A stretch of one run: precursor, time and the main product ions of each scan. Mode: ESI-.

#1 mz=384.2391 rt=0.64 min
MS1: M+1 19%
79.9549: 66.8%
80.9684: 21.7%
106.9815: 30.1%
124.0070: 25.6%
382.2029: 100.0%

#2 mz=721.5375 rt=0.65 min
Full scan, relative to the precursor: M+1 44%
255.2319: 100.0%

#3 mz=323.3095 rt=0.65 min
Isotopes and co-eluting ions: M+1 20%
59.0148: 100.0%
79.9586: 33.3%
80.9671: 100.0%
81.9526: 33.3%
94.9791: 100.0%
96.9629: 66.7%
98.9532: 66.7%
119.9747: 66.7%
215.0842: 66.7%
241.7773: 66.7%

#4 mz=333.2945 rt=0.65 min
59.0137: 100.0%
79.9574: 17.7%
80.9633: 17.7%
106.9829: 17.7%
198.0570: 17.7%
225.0653: 17.7%
289.2755: 23.6%
315.2607: 23.6%
323.2933: 23.6%
331.2581: 17.7%

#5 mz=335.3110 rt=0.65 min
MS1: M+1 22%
79.9561: 100.0%
80.9646: 42.4%
106.9786: 65.2%
317.2825: 31.1%
333.2741: 89.2%

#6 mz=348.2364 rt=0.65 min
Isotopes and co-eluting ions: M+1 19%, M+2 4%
106.9800: 4.4%
335.2911: 100.0%

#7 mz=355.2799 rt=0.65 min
59.0126: 11.2%
79.9549: 8.4%
80.9633: 8.4%
96.9601: 5.6%
124.0117: 5.6%
183.0110: 8.4%
309.2809: 14.0%
337.2470: 5.6%
348.2178: 100.0%

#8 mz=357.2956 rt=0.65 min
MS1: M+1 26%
59.0126: 77.3%
79.9574: 23.7%
127.0758: 48.4%
135.1168: 29.6%
209.1509: 44.3%
277.0715: 32.9%
279.2347: 85.2%
285.2598: 29.6%
313.2876: 100.0%
339.2630: 55.4%

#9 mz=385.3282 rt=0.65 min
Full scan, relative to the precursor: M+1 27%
59.0137: 4.1%
249.1817: 5.9%
267.1938: 100.0%
293.1774: 53.7%
311.1744: 6.2%
357.2733: 23.0%

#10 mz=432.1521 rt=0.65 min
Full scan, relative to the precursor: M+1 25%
79.9561: 7.6%
80.9633: 35.7%
124.0086: 7.6%
203.9985: 7.6%
247.0125: 62.0%
267.1961: 15.9%
293.1750: 9.4%
336.3057: 7.6%
372.1079: 100.0%
385.3164: 31.4%

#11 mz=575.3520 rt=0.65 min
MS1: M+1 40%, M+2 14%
79.9599: 50.0%
80.9658: 75.0%
119.9778: 25.0%
372.1052: 100.0%
432.1150: 100.0%
432.2552: 50.0%
472.1798: 75.0%
495.3445: 50.0%
499.1770: 100.0%
531.2011: 100.0%

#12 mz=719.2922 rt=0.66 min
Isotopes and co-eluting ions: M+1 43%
253.2153: 91.6%
255.2319: 100.0%
409.2258: 5.1%
575.3137: 7.9%

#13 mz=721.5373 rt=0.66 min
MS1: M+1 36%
255.2409: 100.0%
465.2613: 4.2%
483.2710: 5.6%

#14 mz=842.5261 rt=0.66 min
119.9762: 15.7%
255.2341: 63.5%
721.4989: 100.0%

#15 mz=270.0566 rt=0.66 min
79.9587: 11.9%
80.9697: 6.2%
124.0086: 100.0%
136.0118: 6.2%
152.0064: 4.2%
162.0945: 6.2%
270.0569: 6.2%

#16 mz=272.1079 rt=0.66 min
79.9587: 10.3%
80.9646: 12.9%
106.9786: 7.8%
108.0452: 5.2%
110.0630: 5.2%
121.0515: 5.2%
124.0102: 5.2%
126.0009: 5.2%
164.1064: 100.0%
218.0456: 76.1%

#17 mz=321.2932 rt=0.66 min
59.0159: 25.0%
79.9562: 100.0%
80.9633: 100.0%
96.9629: 75.0%
106.9800: 25.0%
119.9732: 25.0%
124.0008: 25.0%
126.0072: 25.0%
164.1064: 50.0%
277.2142: 50.0%

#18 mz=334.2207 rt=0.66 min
79.9587: 100.0%
80.9633: 52.8%
106.9786: 98.5%
124.0071: 61.4%
268.2263: 28.4%

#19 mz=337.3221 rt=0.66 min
79.9536: 4.6%
334.2061: 100.0%

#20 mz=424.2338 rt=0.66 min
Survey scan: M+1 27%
59.0191: 33.3%
79.9599: 66.6%
80.9633: 100.0%
106.9815: 100.0%
124.0086: 100.0%
178.0134: 100.0%
233.0622: 66.6%
284.0885: 66.6%
337.3142: 100.0%
397.1407: 66.6%

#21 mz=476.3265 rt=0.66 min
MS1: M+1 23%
61.9889: 17.1%
79.9650: 17.1%
80.9583: 17.1%
96.9588: 34.3%
179.9932: 51.4%
201.1125: 34.3%
240.9979: 68.5%
283.2601: 100.0%
424.2145: 97.5%
474.8251: 34.3%

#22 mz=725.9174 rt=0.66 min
255.2342: 73.7%
256.2320: 81.9%
257.2363: 100.0%
258.2448: 22.6%
259.2462: 6.7%
476.3022: 33.9%
486.2724: 5.0%

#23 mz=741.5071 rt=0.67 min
255.2320: 98.9%
256.2343: 35.0%
257.2363: 16.8%
258.2425: 6.7%
275.1987: 74.5%
725.5020: 100.0%
726.5282: 10.1%

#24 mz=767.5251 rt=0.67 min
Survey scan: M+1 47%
152.9938: 9.8%
255.2342: 100.0%
301.2180: 35.4%
437.1983: 16.2%
511.2462: 6.2%
741.4755: 12.3%

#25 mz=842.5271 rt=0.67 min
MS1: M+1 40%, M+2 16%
79.9574: 7.8%
119.9763: 100.0%
767.4835: 4.6%

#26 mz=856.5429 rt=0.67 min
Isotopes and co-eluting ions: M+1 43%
79.9587: 4.7%
80.9671: 21.7%
119.9747: 60.3%
133.9937: 100.0%

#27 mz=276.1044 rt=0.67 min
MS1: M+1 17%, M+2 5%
79.9574: 100.0%
80.9646: 78.7%
106.9829: 5.2%
124.0071: 45.9%
168.0999: 4.1%
232.1021: 58.4%

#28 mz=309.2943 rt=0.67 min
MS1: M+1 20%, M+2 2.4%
309.2785: 100.0%

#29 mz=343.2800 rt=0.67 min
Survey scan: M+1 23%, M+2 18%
309.2785: 100.0%

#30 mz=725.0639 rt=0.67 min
255.2297: 68.0%
256.2343: 100.0%
257.2363: 53.7%
258.2402: 25.8%

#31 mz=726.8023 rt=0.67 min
152.9990: 4.1%
255.2342: 27.1%
256.2343: 42.4%
257.2340: 39.5%
258.2470: 6.2%
259.2439: 4.1%
442.2344: 4.1%
724.5031: 100.0%

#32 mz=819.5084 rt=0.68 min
79.9574: 7.6%
96.9601: 100.0%
255.2297: 5.1%
277.1230: 7.6%
515.3598: 5.1%
721.4991: 15.0%
726.5206: 22.4%
801.5886: 5.1%

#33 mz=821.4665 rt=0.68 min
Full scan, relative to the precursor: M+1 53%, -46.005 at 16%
79.9624: 11.5%
96.9615: 100.0%
98.9560: 34.6%
277.1183: 23.1%
303.2164: 11.5%
419.1154: 11.5%
475.1467: 11.5%
492.1501: 11.5%
721.4915: 34.6%
722.5110: 23.1%

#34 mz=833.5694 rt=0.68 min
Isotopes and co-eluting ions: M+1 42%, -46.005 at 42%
110.9790: 5.5%
255.2320: 8.3%
721.5028: 100.0%
722.4959: 5.5%
821.4485: 21.4%

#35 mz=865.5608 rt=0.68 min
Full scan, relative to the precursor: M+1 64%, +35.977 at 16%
255.2320: 9.5%
721.4953: 100.0%

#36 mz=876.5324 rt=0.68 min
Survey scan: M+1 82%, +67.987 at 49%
80.9659: 7.8%
119.9716: 10.5%
153.9810: 100.0%
721.5104: 13.0%
865.4412: 7.8%

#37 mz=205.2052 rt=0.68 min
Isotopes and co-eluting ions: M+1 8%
79.9586: 52.8%
80.9658: 100.0%
81.9525: 5.4%
96.0434: 14.9%
178.0563: 56.8%

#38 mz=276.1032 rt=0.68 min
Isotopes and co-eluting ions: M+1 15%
41.9987: 6.0%
79.9560: 100.0%
80.9645: 70.4%
106.9784: 8.7%
124.0053: 49.7%
232.0996: 70.0%

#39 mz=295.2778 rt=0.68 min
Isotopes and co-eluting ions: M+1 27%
232.0953: 100.0%
277.2513: 80.0%

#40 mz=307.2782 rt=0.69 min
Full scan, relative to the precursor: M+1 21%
59.0136: 14.4%
231.2141: 7.5%
259.2436: 6.1%
303.2332: 100.0%

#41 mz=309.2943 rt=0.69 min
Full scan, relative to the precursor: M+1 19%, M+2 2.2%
307.2622: 100.0%

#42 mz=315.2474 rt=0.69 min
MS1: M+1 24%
59.0126: 18.1%
255.2316: 58.5%
309.2780: 100.0%

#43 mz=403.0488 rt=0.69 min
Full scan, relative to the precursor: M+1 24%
229.0141: 67.7%
230.0190: 13.3%
243.0307: 19.4%
257.0061: 98.1%
258.0141: 30.7%
269.0044: 100.0%
271.0250: 40.8%
299.0144: 14.2%
307.2622: 22.9%
329.2480: 24.0%

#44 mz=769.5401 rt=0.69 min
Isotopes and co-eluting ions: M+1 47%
253.2150: 5.0%
255.2294: 21.3%
301.2079: 5.0%
303.2332: 6.2%
409.2282: 5.0%
719.4951: 100.0%

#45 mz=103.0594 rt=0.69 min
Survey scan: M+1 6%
41.0074: 50.0%
41.9997: 100.0%
45.9947: 100.0%
47.9089: 42.8%
59.0169: 42.8%
101.0399: 42.8%

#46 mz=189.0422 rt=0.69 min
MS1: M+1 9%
79.9573: 100.0%
80.9645: 72.1%
94.9790: 5.9%
106.9799: 33.4%
124.0053: 20.9%

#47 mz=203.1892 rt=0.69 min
68.0136: 14.4%
69.0338: 27.9%
79.9573: 51.4%
80.9645: 16.9%
96.0434: 100.0%
176.0014: 34.1%

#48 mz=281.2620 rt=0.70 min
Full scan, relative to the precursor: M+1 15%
281.2458: 100.0%

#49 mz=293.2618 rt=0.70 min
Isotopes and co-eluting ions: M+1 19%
281.2482: 100.0%

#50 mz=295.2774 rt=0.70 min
41.9987: 40.0%
59.0169: 40.0%
61.9855: 40.0%
69.0326: 40.0%
79.9560: 60.0%
80.9658: 60.0%
96.9572: 60.0%
119.9730: 60.0%
277.2537: 60.0%
293.2541: 100.0%

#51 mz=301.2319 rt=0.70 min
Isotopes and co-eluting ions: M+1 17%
59.0136: 100.0%
71.0140: 4.9%
83.0502: 4.5%
121.1024: 4.9%
135.1199: 4.3%
257.2247: 5.7%

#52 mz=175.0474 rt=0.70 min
46.9990: 11.0%
61.9866: 7.3%
67.0332: 14.6%
79.9574: 100.0%
80.9658: 67.3%
87.0102: 7.3%
94.9791: 7.3%
101.0414: 18.3%
103.0544: 82.3%
106.9814: 11.0%

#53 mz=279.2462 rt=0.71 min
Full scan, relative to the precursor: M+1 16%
59.0137: 71.3%
261.2229: 100.0%

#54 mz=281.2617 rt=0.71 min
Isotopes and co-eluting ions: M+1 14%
279.2347: 100.0%

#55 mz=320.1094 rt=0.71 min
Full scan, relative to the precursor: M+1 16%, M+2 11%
281.2461: 100.0%

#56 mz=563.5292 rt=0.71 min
279.2276: 11.7%
281.2461: 100.0%
283.2647: 5.0%

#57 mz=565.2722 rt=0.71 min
161.0495: 8.6%
162.0587: 7.8%
269.1199: 11.4%
281.2437: 96.4%
282.2533: 12.3%
283.2600: 59.9%
360.2064: 31.4%
521.2495: 100.0%
547.2395: 29.7%
563.2130: 8.7%

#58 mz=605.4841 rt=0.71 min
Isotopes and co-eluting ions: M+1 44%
257.2294: 10.1%
301.2179: 100.0%
302.2187: 4.6%
303.2310: 46.2%
329.2508: 5.5%

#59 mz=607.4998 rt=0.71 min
301.2179: 24.5%
302.2212: 8.9%
303.2310: 100.0%
305.2385: 7.2%
329.2508: 6.3%

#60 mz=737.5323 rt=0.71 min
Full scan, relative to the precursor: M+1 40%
255.2319: 86.4%
271.2265: 100.0%

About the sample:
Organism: Haliotis discus hannai
Mass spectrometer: ABI Sciex 5600 TripleTOF
Sample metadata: treatment: 31 °C acute heat for 3 hours; material: hepatopancreas; method: negative ion mode, HILIC; acclimation: 30 °C for 62 days; heat exposure: group H exposure to 31°C for 3hours; chromatography: HILIC; Acquity UPLC BEH Amide (100 x 2.1mm, 1.7µm)
Title: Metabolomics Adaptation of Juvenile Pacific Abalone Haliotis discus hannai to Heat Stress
